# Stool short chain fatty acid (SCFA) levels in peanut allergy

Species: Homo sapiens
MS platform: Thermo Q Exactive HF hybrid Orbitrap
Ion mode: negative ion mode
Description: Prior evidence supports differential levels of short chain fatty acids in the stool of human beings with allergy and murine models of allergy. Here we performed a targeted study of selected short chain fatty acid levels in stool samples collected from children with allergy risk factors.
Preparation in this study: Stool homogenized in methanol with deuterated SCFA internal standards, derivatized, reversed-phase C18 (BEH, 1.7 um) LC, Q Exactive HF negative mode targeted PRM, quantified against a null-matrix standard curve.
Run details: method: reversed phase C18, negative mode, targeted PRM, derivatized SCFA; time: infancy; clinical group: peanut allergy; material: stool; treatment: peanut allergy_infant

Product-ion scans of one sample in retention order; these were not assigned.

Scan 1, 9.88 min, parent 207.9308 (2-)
69.0840, int 55;
71.0577, int 52;
71.5979, int 50;
72.0283, int 54;
87.9242, int 789;
88.9317, int 57;
103.9191, int 999;
104.9271, int 74;
105.9348, int 71;
106.9426, int 107;
111.9615, int 54;
123.9456, int 117;
135.1642, int 67;
163.9850, int 57;
179.9350, int 157

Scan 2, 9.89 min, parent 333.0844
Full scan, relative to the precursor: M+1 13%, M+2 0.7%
51.7159, int 30;
61.0687, int 26;
61.9872, int 999;
69.1813, int 28;
85.4901, int 33;
121.4528, int 35;
139.3760, int 29;
140.3074, int 32;
177.0752, int 34;
212.3405, int 26;
311.5320, int 29;
314.4206, int 29

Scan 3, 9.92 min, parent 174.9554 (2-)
116.9274, int 24;
118.9652, int 201;
146.9602, int 999;
174.9555, int 98

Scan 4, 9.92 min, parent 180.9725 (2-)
50.9714, int 20;
50.9918, int 23;
57.1212, int 27;
57.5184, int 23;
69.7446, int 24;
73.7881, int 28;
76.3263, int 22;
84.4599, int 23;
92.9926, int 346;
112.9845, int 916;
124.0157, int 22;
136.9825, int 999;
180.9730, int 223

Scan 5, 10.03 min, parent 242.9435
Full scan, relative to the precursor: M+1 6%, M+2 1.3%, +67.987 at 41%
118.9651, int 48;
146.9602, int 572;
174.9553, int 999

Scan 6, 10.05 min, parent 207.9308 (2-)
65.3091, int 67;
87.9242, int 934;
88.9314, int 85;
103.9190, int 999;
104.9265, int 134;
105.9347, int 88;
106.9426, int 71;
112.3210, int 61;
123.9452, int 112;
165.0658, int 117;
179.9350, int 200

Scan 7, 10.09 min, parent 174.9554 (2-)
116.9277, int 26;
118.9652, int 216;
146.9602, int 999;
174.9554, int 100

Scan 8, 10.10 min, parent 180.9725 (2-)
51.0292, int 21;
57.1246, int 23;
92.9926, int 313;
108.5076, int 21;
112.9845, int 859;
136.9826, int 999;
168.8654, int 26;
180.9729, int 213

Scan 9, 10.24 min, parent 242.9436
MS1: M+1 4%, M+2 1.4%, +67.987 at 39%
118.9654, int 46;
146.9602, int 787;
161.9035, int 29;
174.9554, int 999

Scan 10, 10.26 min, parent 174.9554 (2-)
116.9273, int 22;
118.9651, int 199;
146.9602, int 999;
174.9554, int 101

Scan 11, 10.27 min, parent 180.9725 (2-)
66.2207, int 22;
92.9928, int 323;
112.9845, int 874;
121.7100, int 22;
136.9826, int 999;
143.5999, int 20;
180.9729, int 256

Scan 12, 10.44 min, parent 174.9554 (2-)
116.9275, int 26;
118.9651, int 200;
146.9602, int 999;
174.9553, int 107

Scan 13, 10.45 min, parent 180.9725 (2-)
51.6507, int 21;
52.5627, int 22;
53.1552, int 24;
57.1219, int 23;
68.1962, int 22;
92.9926, int 312;
98.9616, int 23;
112.9845, int 916;
136.9826, int 999;
139.1362, int 21;
163.3063, int 23;
180.9728, int 243

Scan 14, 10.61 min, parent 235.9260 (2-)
87.9241, int 512;
88.9317, int 141;
90.9474, int 64;
99.4634, int 38;
101.9399, int 62;
102.9479, int 292;
103.9190, int 999;
104.9267, int 71;
105.9348, int 96;
106.9424, int 100;
108.8923, int 35;
123.9449, int 79;
131.4290, int 36;
145.9301, int 68;
146.9375, int 427;
164.9303, int 75;
183.9122, int 43;
190.9284, int 85;
215.0054, int 36;
235.9272, int 38

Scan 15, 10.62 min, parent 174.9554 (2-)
116.9276, int 32;
118.9652, int 206;
146.9603, int 999;
174.9555, int 108

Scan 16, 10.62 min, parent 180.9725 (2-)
67.0829, int 21;
92.9927, int 343;
112.9845, int 967;
136.9826, int 999;
180.9729, int 196;
195.7693, int 26

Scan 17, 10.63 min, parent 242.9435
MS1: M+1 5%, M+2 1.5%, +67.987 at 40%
118.9649, int 42;
146.9602, int 656;
162.8011, int 21;
174.9554, int 999;
181.1587, int 23

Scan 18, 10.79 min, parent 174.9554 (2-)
116.9276, int 40;
118.9651, int 211;
146.9602, int 999;
174.9554, int 106

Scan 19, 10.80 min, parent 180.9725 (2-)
57.1213, int 24;
65.3783, int 21;
92.9926, int 353;
112.9845, int 838;
116.2246, int 21;
119.2654, int 23;
125.6219, int 26;
136.9826, int 999;
138.0011, int 24;
161.3945, int 27;
170.0951, int 26;
180.9722, int 198

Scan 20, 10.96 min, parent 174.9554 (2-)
116.9274, int 29;
118.9651, int 216;
146.9602, int 999;
174.9554, int 102

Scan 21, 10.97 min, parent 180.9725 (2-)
51.1896, int 21;
63.9300, int 24;
64.8842, int 26;
66.5999, int 24;
89.1357, int 25;
92.9925, int 350;
112.9845, int 934;
136.9825, int 999;
151.9931, int 29;
180.9728, int 217
